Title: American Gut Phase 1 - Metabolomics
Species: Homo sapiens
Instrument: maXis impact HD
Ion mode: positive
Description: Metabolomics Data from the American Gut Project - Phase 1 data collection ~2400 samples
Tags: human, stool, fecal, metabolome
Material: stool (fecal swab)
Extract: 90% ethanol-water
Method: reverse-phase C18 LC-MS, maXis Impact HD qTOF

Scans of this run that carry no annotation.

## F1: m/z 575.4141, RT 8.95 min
81.0312: 36
117.0908: 100
157.1127: 16
174.0631: 12
175.1332: 47
186.1295: 28
201.8105: 11
215.1483: 20
233.1772: 27
244.1667: 14
248.1114: 12
291.2163: 13
356.9294: 13
371.2450: 13
390.3776: 13
494.9727: 10
572.4216: 12
573.3881: 14

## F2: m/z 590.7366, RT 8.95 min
113.0449: 15
117.0911: 13
198.9064: 16
215.1543: 15
221.1260: 13
233.0056: 12
309.3347: 18
310.3060: 24
311.3004: 15
352.2675: 17
533.0654: 15
563.3820: 20
587.4098: 13
587.5502: 21
587.8768: 17
588.5533: 28
588.7371: 15
590.7407: 100

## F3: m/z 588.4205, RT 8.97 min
115.0685: 16
117.0931: 24
156.0762: 16
184.8922: 15
186.1317: 33
203.1805: 17
215.1465: 27
273.1907: 26
285.8603: 17
306.2101: 59
340.8330: 16
448.3307: 15
475.9822: 23
525.2663: 16
531.2477: 15
558.0129: 52
585.4680: 22
586.0472: 100

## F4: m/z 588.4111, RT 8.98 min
117.0898: 28
186.0203: 40
190.9051: 32
267.9408: 22
289.0349: 31
299.2472: 26
302.7173: 28
310.3105: 65
322.2067: 24
373.2371: 25
407.3318: 22
416.3571: 23
531.2410: 22
558.0145: 100
560.0016: 22
585.4576: 40
586.0422: 64
586.5084: 23

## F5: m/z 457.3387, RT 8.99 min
152.9977: 5
187.0356: 5
190.8986: 6
247.8908: 11
260.8425: 6
269.1802: 7
289.1487: 6
303.9043: 7
311.0843: 7
393.2807: 9
396.3192: 6
397.3179: 11
413.2077: 6
455.2743: 6
455.3379: 18
457.3406: 100

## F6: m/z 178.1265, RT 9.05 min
111.0682: 9
119.0496: 29
122.0752: 8
148.0727: 6
161.0744: 6
161.1055: 5
178.1268: 100

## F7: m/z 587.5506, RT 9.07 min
81.0302: 6
117.0931: 9
137.1057: 7
149.0831: 7
152.1472: 6
175.1366: 19
235.1891: 9
244.1675: 7
331.2197: 7
334.2451: 7
344.8987: 6
455.9938: 9
532.2332: 11
558.0134: 16
585.0620: 8
585.4688: 16
586.0380: 20
587.5522: 100

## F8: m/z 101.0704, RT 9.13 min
100.0764: 20
101.0711: 100

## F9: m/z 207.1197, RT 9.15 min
81.0718: 9
83.0584: 9
104.0466: 8
120.0741: 11
124.0894: 28
125.0756: 11
125.0908: 8
148.0882: 62
149.0739: 18
149.1144: 24
150.0666: 35
152.0078: 9
162.0719: 8
163.0889: 11
165.1134: 100
166.0982: 29
179.0772: 10
192.1388: 10

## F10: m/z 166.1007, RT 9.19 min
84.0453: 1
85.0483: 2
124.0876: 64
125.0756: 11
126.0761: 2
138.0836: 2
142.9651: 2
148.0884: 5
149.0851: 2
150.0651: 2
153.0485: 1
166.0983: 100

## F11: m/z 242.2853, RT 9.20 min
85.1027: 11
99.1186: 3
135.0549: 4
148.0869: 3
161.1075: 3
164.0111: 3
176.0280: 4
184.0898: 3
188.1061: 2
189.8695: 5
199.2355: 2
203.8850: 2
242.2857: 100

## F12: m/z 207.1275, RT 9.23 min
83.0589: 14
124.0854: 27
148.0892: 44
148.1228: 7
149.0690: 6
150.0700: 19
165.1156: 48
166.0956: 16
167.0883: 7
167.1211: 6
179.0934: 5
189.0877: 6
207.1257: 100

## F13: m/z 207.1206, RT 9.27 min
110.0748: 8
124.0870: 25
133.0542: 7
134.0703: 5
139.0891: 5
148.0855: 35
150.0670: 50
165.0775: 8
165.1137: 100
166.0975: 27
167.0825: 6
178.0983: 5

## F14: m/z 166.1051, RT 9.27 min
83.0611: 4
84.0566: 2
85.0494: 3
110.0588: 3
123.0515: 2
123.0888: 6
124.0520: 3
124.0873: 100
125.0878: 16
136.0627: 3
147.0942: 4
148.0853: 6
151.0135: 2
151.0476: 2

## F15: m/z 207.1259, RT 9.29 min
83.0590: 7
84.0434: 6
118.0224: 6
124.0883: 14
132.0191: 6
135.0737: 6
140.0878: 11
148.0866: 36
149.0725: 6
150.0648: 24
152.0079: 6
152.0719: 5
164.1185: 7
165.1136: 96
166.0998: 33
189.0666: 8
190.0702: 5
207.1237: 100

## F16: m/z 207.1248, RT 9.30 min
83.0590: 9
110.0368: 6
120.0527: 9
122.0236: 5
123.0940: 7
124.0809: 7
147.1120: 6
148.0905: 34
149.0894: 7
150.0621: 15
165.1124: 91
166.0959: 46
207.1255: 100

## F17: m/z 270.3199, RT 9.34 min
101.0715: 77
137.0652: 51
145.0652: 59
148.0846: 97
214.1337: 67
225.9542: 44
227.2552: 79
228.1277: 79
229.1565: 100
230.1280: 90
254.1210: 85

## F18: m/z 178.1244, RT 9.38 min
119.0520: 26
122.0889: 12
136.0876: 17
159.9706: 5
162.0956: 8
178.1230: 100

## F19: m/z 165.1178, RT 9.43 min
83.0607: 4
84.0455: 8
122.0837: 2
124.0873: 100
148.0870: 4

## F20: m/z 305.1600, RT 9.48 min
80.0488: 8
91.0500: 6
109.1050: 6
119.0444: 9
168.0466: 6
192.8708: 4
199.0390: 6
212.2365: 18
235.0156: 5
241.1513: 5
262.8333: 5
278.1323: 4
285.2872: 4
303.1077: 4
303.1429: 14
303.2179: 3
305.1571: 100

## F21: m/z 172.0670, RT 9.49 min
113.0311: 7
130.0603: 100
131.0627: 6
172.0707: 12

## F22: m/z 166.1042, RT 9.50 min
81.0484: 2
83.0617: 6
124.0868: 100
125.0719: 4
125.0868: 4
148.0875: 6
150.0630: 3

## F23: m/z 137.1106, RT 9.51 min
94.0649: 13
97.0741: 16
109.0786: 9
137.1076: 100

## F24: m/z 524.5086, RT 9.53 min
133.0881: 24
185.8670: 8
190.9036: 100
191.9084: 15
192.9016: 9
208.9151: 12
209.9160: 8
252.2715: 14
264.2709: 50
265.2658: 19
312.1049: 10
421.1540: 9
464.7526: 11
467.4241: 8
506.4914: 31
507.4966: 10
509.4883: 9
522.5983: 22

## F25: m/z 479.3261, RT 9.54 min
98.9830: 32
99.0191: 7
142.9487: 8
158.9596: 9
245.1105: 7
256.2596: 13
267.1693: 8
276.0170: 7
311.3043: 9
312.1361: 11
340.3609: 6
359.2231: 7
376.4029: 7
432.1482: 9
435.3582: 7
477.2719: 7
477.3578: 8
479.3233: 100

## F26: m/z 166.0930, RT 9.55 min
83.0605: 4
84.0451: 4
123.0772: 2
124.0871: 100
125.0648: 3
125.0825: 7
148.0894: 4
150.0665: 2

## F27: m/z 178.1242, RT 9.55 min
91.0560: 9
109.0793: 7
119.0473: 15
120.0561: 6
122.0817: 11
123.0695: 6
135.0304: 5
136.0900: 6
138.1038: 15
150.0984: 8
160.1093: 6
161.1066: 7
167.0276: 11
178.1234: 100

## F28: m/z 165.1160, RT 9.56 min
81.0436: 3
82.0256: 2
83.0650: 6
84.0476: 7
107.0596: 5
123.0898: 2
124.0877: 100
125.0707: 10
125.0897: 2
136.0974: 3
138.0719: 2
148.0868: 9
149.0226: 3
149.0830: 6
165.1147: 37

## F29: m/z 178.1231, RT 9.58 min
85.0408: 10
91.0529: 8
119.0471: 16
121.0688: 6
137.0370: 9
137.0698: 5
138.1021: 5
139.0775: 4
148.0990: 5
151.0865: 13
178.1250: 100

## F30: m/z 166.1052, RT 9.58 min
83.0595: 4
124.0873: 100
125.0728: 3
125.0887: 6
126.0713: 4
126.1062: 3
136.0977: 2
148.0881: 6

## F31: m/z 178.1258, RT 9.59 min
91.0556: 4
119.0465: 11
120.0530: 4
134.1646: 3
164.0386: 4
178.1249: 100

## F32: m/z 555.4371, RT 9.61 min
80.9483: 7
87.0452: 8
126.0887: 7
128.0368: 7
148.9897: 11
158.0600: 7
161.0231: 9
190.0320: 7
211.0204: 7
216.9358: 10
220.9547: 8
223.1100: 9
224.0669: 8
310.3035: 8
325.1629: 8
553.2192: 9
553.3151: 17
555.4430: 100

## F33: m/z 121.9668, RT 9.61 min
93.0682: 100
121.9682: 100

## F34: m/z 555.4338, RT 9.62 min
81.0707: 11
87.0452: 15
152.0023: 9
192.0007: 10
218.9207: 9
223.0609: 10
231.9456: 9
330.2648: 9
418.9910: 9
455.9623: 10
552.3153: 11
552.3605: 18
552.6691: 11
553.2585: 18
553.2921: 13
553.5148: 9
553.8484: 20
555.4370: 100

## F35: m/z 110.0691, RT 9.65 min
83.0631: 5
100.9470: 3
110.0711: 100

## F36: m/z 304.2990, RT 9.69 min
80.9452: 24
91.0538: 25
101.0725: 13
104.0039: 9
151.0144: 8
155.9633: 8
168.0314: 8
195.0493: 12
212.0960: 10
212.2370: 35
213.2369: 16
215.0079: 8
269.1442: 10
269.8686: 11
278.1290: 9
304.3021: 100

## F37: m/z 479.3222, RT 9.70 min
140.0416: 8
168.0747: 8
173.0607: 8
183.2081: 7
206.1216: 9
219.1730: 8
226.9431: 11
266.0830: 11
298.0133: 9
311.9163: 7
314.0857: 8
345.2834: 9
435.3593: 9
436.1964: 8
476.2961: 8
477.2393: 8
477.3361: 17
479.3209: 100

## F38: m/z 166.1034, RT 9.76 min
83.0616: 4
84.0429: 2
85.0391: 3
115.8728: 2
124.0865: 100
125.0852: 10
126.0749: 4
126.1042: 2
127.0888: 3
148.0890: 7
150.0696: 3

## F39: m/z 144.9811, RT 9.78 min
85.0377: 8
104.0443: 2
121.9660: 100
131.9617: 13
144.9817: 22

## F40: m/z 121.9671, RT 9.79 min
82.0640: 100

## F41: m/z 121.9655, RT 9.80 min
83.0627: 33
121.9627: 100

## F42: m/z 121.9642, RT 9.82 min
82.0657: 34
106.0665: 48
121.9666: 100

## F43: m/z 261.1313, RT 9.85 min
107.9695: 5
135.1192: 2
155.1161: 3
158.9686: 3
175.0959: 3
188.0769: 3
197.1295: 4
220.1258: 3
261.1315: 100

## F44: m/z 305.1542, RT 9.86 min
80.9453: 3
91.0546: 9
104.0127: 8
155.9597: 3
168.0432: 3
179.0533: 3
190.0210: 8
195.0575: 4
205.0592: 3
205.1844: 3
212.2183: 4
246.1250: 4
247.0806: 4
261.1603: 3
302.6920: 4
303.1394: 13
305.1575: 100

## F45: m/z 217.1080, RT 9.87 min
80.9492: 17
82.9431: 5
118.0516: 7
124.0477: 7
134.0715: 6
148.9835: 6
159.1117: 6
160.0756: 5
176.0897: 5
178.1013: 6
202.0973: 5
204.0729: 4
217.1052: 100

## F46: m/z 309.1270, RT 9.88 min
80.9479: 19
83.0844: 6
96.0771: 7
101.0693: 8
133.0867: 5
140.9816: 9
147.1138: 8
171.0210: 8
184.8864: 7
194.0647: 6
249.2589: 5
266.0921: 5
268.2977: 5
270.0627: 5
307.1675: 9
309.1292: 100

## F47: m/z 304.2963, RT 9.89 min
90.9762: 10
91.0555: 6
133.0198: 4
155.9629: 4
157.0617: 6
168.0368: 18
169.0247: 9
186.9857: 5
190.0183: 21
191.0184: 4
212.2327: 27
214.0068: 9
239.1096: 13
248.1162: 9
258.0036: 17
286.9732: 7
302.3028: 8
304.3006: 100

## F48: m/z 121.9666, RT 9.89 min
94.0665: 29
121.9656: 100

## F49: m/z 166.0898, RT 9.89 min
83.0599: 4
123.0773: 4
124.0868: 100
125.0868: 14
148.0879: 8
149.0885: 7

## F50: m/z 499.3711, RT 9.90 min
87.0447: 11
107.9664: 6
132.9671: 5
133.0232: 20
145.0871: 5
184.8843: 8
207.1209: 5
226.9509: 9
245.8275: 6
283.1724: 6
320.6770: 5
357.9131: 6
364.9344: 7
430.9849: 5
457.0412: 9
496.8296: 5
497.1674: 6
499.3730: 100

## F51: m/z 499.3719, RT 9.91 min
87.0428: 5
90.9777: 8
107.9496: 5
107.9661: 8
123.0437: 5
132.8829: 7
133.0220: 22
134.0297: 7
199.1740: 7
203.1356: 9
226.9505: 11
360.9659: 5
411.3246: 5
457.3433: 11
458.3499: 11
478.3114: 6
497.2926: 12
499.3748: 100

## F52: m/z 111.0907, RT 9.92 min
97.5137: 5
111.0935: 100

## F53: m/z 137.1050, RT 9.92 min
122.0928: 8
137.1063: 100

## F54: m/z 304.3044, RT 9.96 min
84.0905: 4
85.9563: 12
91.0542: 17
92.0573: 5
136.0098: 7
151.0275: 8
168.0470: 8
177.0106: 8
190.0238: 10
191.0206: 5
198.1128: 6
212.2073: 6
212.2400: 11
214.9954: 7
302.1273: 7
302.2657: 5
302.3059: 5
304.3014: 100

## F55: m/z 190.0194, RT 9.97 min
87.9756: 75
104.0081: 100
105.0018: 6
105.9866: 6
125.0692: 8
130.0271: 14
147.0118: 18
147.0566: 11
148.0969: 8
150.0891: 7

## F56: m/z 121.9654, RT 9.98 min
83.0605: 17
108.9439: 16
120.0845: 16
121.9674: 100

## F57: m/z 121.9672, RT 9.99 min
94.0689: 12
106.0654: 10
121.9649: 100

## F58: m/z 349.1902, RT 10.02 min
102.0582: 9
125.0200: 5
142.0949: 5
166.0940: 9
185.8917: 9
194.0165: 6
195.9662: 6
268.0673: 6
268.9662: 7
277.1408: 5
279.1547: 5
331.1605: 5
333.2104: 5
347.1697: 18
347.2915: 8
347.3297: 5
349.1854: 100

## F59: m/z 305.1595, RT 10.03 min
87.9778: 4
91.0547: 5
129.0736: 4
148.0149: 6
152.1572: 5
168.0381: 8
169.0336: 3
170.0287: 5
170.9634: 5
190.0261: 4
212.2371: 15
213.2444: 6
215.0075: 4
238.1022: 3
258.0098: 7
292.0924: 4
303.1401: 10
305.1569: 100

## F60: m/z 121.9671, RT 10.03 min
103.9542: 8
114.1057: 16
121.9675: 100

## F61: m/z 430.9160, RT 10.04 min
82.9453: 6
90.9743: 23
158.9652: 20
169.0365: 7
204.9743: 5
216.9221: 9
222.9771: 5
226.9057: 6
226.9519: 100
233.0279: 7
304.9760: 14
376.1769: 8
383.1077: 6
387.2807: 5
428.2550: 7
428.3037: 10
428.9972: 7
429.2897: 21

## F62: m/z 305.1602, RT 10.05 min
82.0215: 5
87.9755: 8
91.0537: 18
95.0888: 5
133.9764: 4
147.0227: 4
148.0035: 4
151.0095: 5
158.9588: 5
168.0389: 12
170.0346: 3
171.0309: 6
190.0162: 13
191.0188: 5
212.2441: 19
251.9277: 4
303.1516: 8
305.1564: 100

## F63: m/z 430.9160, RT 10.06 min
90.9646: 8
98.9805: 7
157.0158: 7
158.9619: 21
163.0049: 8
200.0808: 6
226.9545: 100
227.9555: 8
236.2226: 7
283.2668: 10
318.0089: 7
374.9513: 8
388.8713: 7
428.2396: 9
428.3036: 16
428.3754: 7
429.2810: 30
429.3134: 24

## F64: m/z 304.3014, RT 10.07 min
90.9796: 7
91.0432: 7
104.0129: 8
129.8317: 7
151.0118: 12
155.9725: 6
168.0409: 11
170.0290: 10
177.0499: 6
190.0176: 13
196.9691: 6
212.2335: 12
221.2058: 6
225.1887: 7
237.1143: 8
246.1097: 10
258.0116: 12
304.3016: 100

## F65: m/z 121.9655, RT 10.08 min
109.0598: 11
121.9658: 100

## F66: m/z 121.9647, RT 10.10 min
83.0634: 10
121.9673: 100

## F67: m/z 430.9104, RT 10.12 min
90.9751: 61
98.9875: 9
156.9978: 13
158.0155: 9
158.9622: 19
162.9009: 8
170.0250: 9
170.0583: 9
191.9709: 9
226.9094: 13
226.9497: 100
227.9518: 8
249.9729: 12
294.9338: 12
320.9514: 10
364.9850: 11
428.3099: 29
429.2846: 52

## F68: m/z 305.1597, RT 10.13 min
80.9465: 3
90.9762: 4
91.0539: 25
103.9886: 4
136.0557: 4
168.0437: 11
178.0881: 3
190.0177: 11
204.1646: 4
212.2366: 13
213.2362: 7
237.0263: 4
238.7528: 3
245.0764: 4
246.0882: 4
303.1059: 5
303.1415: 18
305.1567: 100

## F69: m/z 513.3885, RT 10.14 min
133.0818: 12
147.0154: 11
147.0395: 40
170.0373: 11
185.8926: 10
263.9569: 10
315.2083: 12
330.0239: 12
378.8928: 9
407.2521: 11
419.0866: 11
492.4862: 10
493.4290: 19
496.9621: 10
510.3957: 11
511.2028: 9
511.3102: 11
513.3878: 100

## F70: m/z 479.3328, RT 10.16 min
124.9369: 100
131.0823: 35
175.0338: 28
184.8937: 33
203.0355: 33
226.9518: 32
243.9462: 28
247.0912: 31
255.1560: 30
269.1237: 45
276.9505: 28
311.1355: 93
311.9857: 35
312.0675: 30
313.0019: 34
327.7891: 37
361.2056: 30
477.1451: 27

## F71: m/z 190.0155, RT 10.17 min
87.0172: 7
87.9751: 40
104.0078: 100
105.0056: 8
107.0636: 9
130.0244: 47
132.0473: 10
133.0602: 9
133.0840: 7
147.0076: 10
147.0456: 9
148.0052: 9
148.0846: 23
149.0795: 11
165.9412: 5
166.9789: 6
174.1140: 13

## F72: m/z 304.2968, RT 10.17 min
91.0533: 10
92.0566: 17
104.0050: 8
147.0118: 15
151.0127: 6
168.0389: 5
170.0318: 18
179.1189: 6
190.0251: 10
212.2342: 20
213.2406: 4
238.0971: 8
258.0088: 13
262.1424: 8
288.0749: 5
302.3026: 12
304.3004: 100

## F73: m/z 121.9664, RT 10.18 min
80.0617: 12
80.9393: 8
94.0706: 5
121.9643: 100

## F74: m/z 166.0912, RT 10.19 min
83.0614: 4
84.0443: 6
123.0791: 5
124.0874: 100
125.0745: 8
138.1021: 3
148.0876: 8
149.0886: 8
150.0696: 2
